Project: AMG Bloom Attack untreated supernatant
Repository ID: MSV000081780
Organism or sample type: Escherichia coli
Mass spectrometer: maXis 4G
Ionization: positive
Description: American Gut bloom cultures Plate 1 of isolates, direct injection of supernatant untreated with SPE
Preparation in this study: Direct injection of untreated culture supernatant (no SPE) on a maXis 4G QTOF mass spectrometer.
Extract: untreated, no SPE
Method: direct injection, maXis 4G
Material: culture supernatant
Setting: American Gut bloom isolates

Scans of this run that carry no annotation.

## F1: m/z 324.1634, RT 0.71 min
BIG PEAKS at m/z 210.0897, 272.1360.
MID-SIZE PEAKS at m/z 112.0871, 164.0925, 183.1498, 200.1519, 213.0867, 229.1541, 269.1620, 292.1633, 301.1600.
SMALL PEAKS at m/z 86.0963, 141.1026, 155.0883, 157.1096, 178.0890, 183.1274, 195.0760, 201.0844, 211.0928, 212.1019, 227.1136, 244.1402, 255.1107, 271.1534, 273.1384.

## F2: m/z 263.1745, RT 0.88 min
BIG PEAKS at m/z 86.0961, 157.1348, 244.1664.
MID-SIZE PEAKS at m/z 130.0863, 171.1125, 245.1710.
SMALL PEAKS at m/z 84.0797, 87.1016, 110.0714, 128.1070, 129.1047, 131.0815, 147.1146, 156.0777, 158.1356, 167.0807, 185.1292, 188.0714, 202.0993, 226.1552, 244.1242, 254.1652.

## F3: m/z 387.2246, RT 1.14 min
BIG PEAKS at m/z 187.1084.
MID-SIZE PEAKS at m/z 173.1290.
SMALL PEAKS at m/z 112.0767, 116.0704, 173.0922, 188.1128, 201.1251, 215.1382.

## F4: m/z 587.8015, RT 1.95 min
BIG PEAKS at m/z 217.1183, 587.8018.
MID-SIZE PEAKS at m/z 84.0800, 129.1019, 244.1290.
SMALL PEAKS at m/z 86.0995, 110.0716, 116.0737, 133.0589, 136.0758, 182.0503, 185.0921, 187.1150, 195.1116, 198.1111, 203.1026, 209.0920, 213.1313, 218.1234, 226.1237, 227.1204, 244.0883, 324.0805, 327.1742, 355.1534, 372.1854, 465.7454, 472.2745, 479.7460, 480.2497, 515.2798, 528.2717, 579.2892, 579.8022, 585.3223, 586.2722.

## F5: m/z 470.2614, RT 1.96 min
BIG PEAKS at m/z 244.1298.
MID-SIZE PEAKS at m/z 181.1347.
SMALL PEAKS at m/z 130.0496, 147.0765, 209.1288, 245.1331, 452.2538.

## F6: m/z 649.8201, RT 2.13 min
BIG PEAKS at m/z 314.1721, 649.8200.
MID-SIZE PEAKS at m/z 217.1189, 221.1037, 235.1200, 285.1033, 315.1753, 413.1606, 493.2390.
SMALL PEAKS at m/z 84.0434, 101.0716, 110.0715, 155.0913, 165.0768, 166.0615, 176.0821, 181.0951, 193.1081, 204.0795, 207.1262, 266.1246, 276.1094, 278.1415, 294.1219, 310.1417, 332.6541, 349.1633, 363.1769, 388.1700, 391.1749, 493.7408, 494.2360, 541.7635, 542.2667, 617.8217, 647.2754.

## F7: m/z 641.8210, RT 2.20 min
BIG PEAKS at m/z 314.1718, 641.8229.
MID-SIZE PEAKS at m/z 110.0712, 217.1180, 235.1194, 269.1069, 315.1751, 397.1674, 485.2415, 533.7664.
SMALL PEAKS at m/z 84.0435, 86.0978, 147.0777, 148.0869, 155.0928, 166.0612, 181.0985, 207.1254, 215.1425, 218.1225, 221.1068, 241.1127, 244.1306, 252.0796, 266.1254, 270.1132, 363.1776, 380.1703, 398.1728, 459.2467, 485.7429, 486.2484, 524.3069, 534.2696, 631.2814, 639.3279.

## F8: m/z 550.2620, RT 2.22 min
BIG PEAKS at m/z 532.2518.
MID-SIZE PEAKS at m/z 110.0711, 137.0710, 227.1149, 533.2547, 550.2628.
SMALL PEAKS at m/z 86.0959, 165.0664, 193.0618, 234.1094, 443.2044, 461.2162, 534.2573.

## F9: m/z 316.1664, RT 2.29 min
BIG PEAKS at m/z 272.1360.
MID-SIZE PEAKS at m/z 104.0526, 183.1249, 188.0945, 200.1510, 213.0878, 229.1557.
SMALL PEAKS at m/z 86.0967, 112.0869, 141.1023, 157.1085, 185.0926, 195.0768, 201.1250, 202.0920, 227.1158, 230.1590, 255.1100, 273.1403, 292.1659.

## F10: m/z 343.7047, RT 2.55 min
BIG PEAKS at m/z 229.1562.
MID-SIZE PEAKS at m/z 142.0984, 156.0956, 214.1313.
SMALL PEAKS at m/z 112.0870, 120.0809, 127.0866, 155.0822, 157.1084, 169.1094, 183.1501, 186.1362, 197.1050, 230.1594, 311.1856.

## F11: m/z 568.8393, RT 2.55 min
BIG PEAKS at m/z 230.1149.
MID-SIZE PEAKS at m/z 226.1201.
SMALL PEAKS at m/z 86.0964, 129.1027, 198.1252, 213.0882, 231.1176, 339.2046, 468.2474.

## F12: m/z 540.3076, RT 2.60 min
BIG PEAKS at m/z 200.1398, 215.1390.
MID-SIZE PEAKS at m/z 86.0961, 228.1340.
SMALL PEAKS at m/z 141.1021, 155.1174, 183.1135, 183.1502, 201.1424, 211.1444, 216.1418, 308.1975, 316.1870, 409.2384, 417.7389, 418.2410, 537.3008.

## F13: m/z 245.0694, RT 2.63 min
BIG PEAKS at m/z 120.0517, 245.0694.
MID-SIZE PEAKS at m/z 154.0371.
SMALL PEAKS at m/z 98.0359, 103.0287, 121.0544, 137.0352, 153.0285, 155.0396, 172.0717, 217.0792.

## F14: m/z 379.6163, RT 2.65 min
BIG PEAKS at m/z 118.0576, 143.0828, 217.0816, 227.0476, 245.0688, 344.0996.
MID-SIZE PEAKS at m/z 84.0231, 102.0296, 120.0515, 171.0723, 183.0693, 199.0598, 229.0623, 268.1000, 326.0917.
SMALL PEAKS at m/z 115.0587, 119.0602, 121.0550, 141.0677, 144.0859, 169.0573, 169.0909, 194.0753, 197.0810, 218.0833, 228.0501, 229.0994, 230.0642, 246.0711, 247.0714, 269.1042, 273.0960, 316.0877, 342.0992, 345.0999, 374.0806.

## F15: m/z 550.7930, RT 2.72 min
BIG PEAKS at m/z 230.1146.
MID-SIZE PEAKS at m/z 136.0759, 155.0821, 235.1458, 365.2199.
SMALL PEAKS at m/z 120.0805, 127.0868, 133.0609, 183.1497, 213.0873, 217.1344, 231.1171, 245.1291, 252.1347, 263.1400, 337.2242, 360.1951.

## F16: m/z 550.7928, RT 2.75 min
BIG PEAKS at m/z 230.1145.
MID-SIZE PEAKS at m/z 136.0755, 155.0817, 235.1445, 365.2191.
SMALL PEAKS at m/z 86.0967, 120.0801, 183.1499, 213.0855, 217.1342, 229.1558, 231.1026, 231.1143, 245.1235, 263.1396, 337.2241, 360.1938, 366.2244, 399.2031.

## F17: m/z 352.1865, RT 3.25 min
BIG PEAKS at m/z 179.1184, 235.1082, 352.1853.
MID-SIZE PEAKS at m/z 236.1155.
SMALL PEAKS at m/z 116.0711, 123.0547, 133.0765, 137.1061, 146.0626, 167.1134, 180.1210, 194.1176.

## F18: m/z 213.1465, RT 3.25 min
BIG PEAKS at m/z 213.1447.
SMALL PEAKS at m/z 86.0956, 93.0662, 95.0849, 99.0747, 115.0555, 128.1024, 133.0911, 134.0712, 141.0176, 141.0513, 143.9990, 144.8639, 171.0564, 185.0605, 186.0910.

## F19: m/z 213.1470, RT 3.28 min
BIG PEAKS at m/z 213.1458.
SMALL PEAKS at m/z 84.9577, 86.9555, 88.1011, 122.0138, 128.0649, 143.9963, 159.0723, 169.0925, 170.0902, 184.1050, 185.0796, 189.0880, 190.0907, 191.1172, 192.0763, 205.1227.

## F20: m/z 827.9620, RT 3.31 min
BIG PEAKS at m/z 263.1400, 264.1338, 274.1172, 360.1938.
MID-SIZE PEAKS at m/z 151.0498, 163.0481, 183.1493, 219.1108, 236.1390, 361.1983, 387.2052.
SMALL PEAKS at m/z 152.0338, 160.0490, 171.1076, 195.1128, 209.0937, 211.1441, 212.1065, 228.1096, 229.1580, 230.1140, 237.1251, 237.1442, 246.1293, 265.1309, 275.1310, 308.1971, 388.2009, 401.2221, 439.2810, 519.2887, 537.3150, 610.3424, 638.3402, 806.4787, 825.4802.

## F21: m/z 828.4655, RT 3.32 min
BIG PEAKS at m/z 264.1370, 274.1186, 360.1912.
MID-SIZE PEAKS at m/z 151.0510, 219.1123, 236.1410, 263.1414, 361.1975, 387.2088, 638.3488, 825.4848.
SMALL PEAKS at m/z 86.0947, 152.0376, 160.0511, 169.1367, 178.0605, 183.1489, 186.0676, 216.0744, 227.1072, 228.1118, 229.1306, 229.1565, 230.1145, 237.1230, 237.1472, 238.1420, 245.1213, 275.1158, 295.1827, 359.1982, 365.2100, 378.1511, 383.2329, 388.2075, 409.2514.

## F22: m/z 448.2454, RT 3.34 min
BIG PEAKS at m/z 120.0789.
MID-SIZE PEAKS at m/z 131.0513, 132.0795, 168.0770, 169.0795, 170.0957, 183.0903, 188.0691, 206.1200, 207.1120, 215.0855, 216.1048, 271.1427, 289.1592, 331.1577, 374.1800, 402.1846, 420.1856.
SMALL PEAKS at m/z 112.0627, 116.0693, 132.1006, 142.0901, 146.0634, 156.1211, 161.0752, 189.0704, 229.0962, 229.1660, 260.1099, 265.1586, 299.1272, 316.1092, 322.1804, 382.1974, 421.1923, 446.2121.

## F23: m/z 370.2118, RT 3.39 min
BIG PEAKS at m/z 178.0609, 229.1564, 273.1351.
MID-SIZE PEAKS at m/z 183.1494, 206.0555, 274.1356, 301.1303.
SMALL PEAKS at m/z 86.0956, 132.0564, 160.0506, 166.0731, 179.0634, 188.0504, 211.1474, 242.1386, 255.1239, 302.1334.

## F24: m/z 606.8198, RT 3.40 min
BIG PEAKS at m/z 230.1150.
MID-SIZE PEAKS at m/z 136.0750, 155.0807, 337.2226, 365.2249, 594.3135.
SMALL PEAKS at m/z 86.0987, 147.0760, 183.1454, 197.1313, 198.0735, 204.1639, 213.0859, 215.1382, 218.1073, 219.1028, 229.1283, 231.1076, 246.1047, 252.1191, 252.1342, 270.1886, 275.2327, 278.1437, 286.1700, 292.1475, 338.2309, 365.1771, 366.2215, 397.2719, 420.2325, 473.2534, 481.9994, 532.9102, 603.8576, 604.2840.

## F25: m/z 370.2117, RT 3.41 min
BIG PEAKS at m/z 229.1553, 273.1345, 301.1284.
MID-SIZE PEAKS at m/z 86.0954, 160.0507, 178.0613, 206.0570.
SMALL PEAKS at m/z 179.0719, 183.1292, 183.1515, 188.0443, 205.0743, 207.0545, 212.1487, 217.0747, 230.1539, 255.1249, 274.1343, 302.1338.

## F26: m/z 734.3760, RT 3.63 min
BIG PEAKS at m/z 360.1930.
MID-SIZE PEAKS at m/z 136.0753, 218.1389, 273.1331, 361.1878, 472.2438, 619.3088.
SMALL PEAKS at m/z 116.0683, 118.0824, 120.0814, 166.1458, 171.1257, 184.1351, 206.0563, 212.1069, 217.1322, 218.9602, 229.1628, 245.1304, 295.1693, 362.2074, 375.1906, 385.8154, 439.2932, 473.2362, 473.2723, 570.0895, 575.2162, 577.7024, 581.7318, 591.3122, 592.3243, 620.3010, 650.2211, 665.7442, 731.0769.

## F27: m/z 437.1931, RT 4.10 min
BIG PEAKS at m/z 437.1899.
SMALL PEAKS at m/z 152.0925, 159.0843, 162.9755, 172.0336, 194.0889, 200.9519, 206.9762, 209.1359, 219.1484, 227.9265, 228.1218, 234.9455, 240.1414, 258.0330, 275.0576, 284.9486, 285.0106, 286.0719, 294.7899, 299.9427, 306.2138, 312.9411, 313.9168, 316.8510, 352.9296, 368.9172, 373.9463, 389.0943, 394.0617, 399.2156, 430.1949.

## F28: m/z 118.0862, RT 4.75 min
BIG PEAKS at m/z 118.0853.
SMALL PEAKS at m/z 102.5080, 105.5205, 115.0497.

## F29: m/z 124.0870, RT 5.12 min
BIG PEAKS at m/z 124.0848.
MID-SIZE PEAKS at m/z 106.0746.
SMALL PEAKS at m/z 83.0611, 84.9597, 100.9436.

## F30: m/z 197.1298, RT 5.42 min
BIG PEAKS at m/z 197.1338.
SMALL PEAKS at m/z 97.1042, 112.0829, 130.0880, 133.9664, 151.0666, 153.0043, 153.0674, 159.9467, 161.0565.
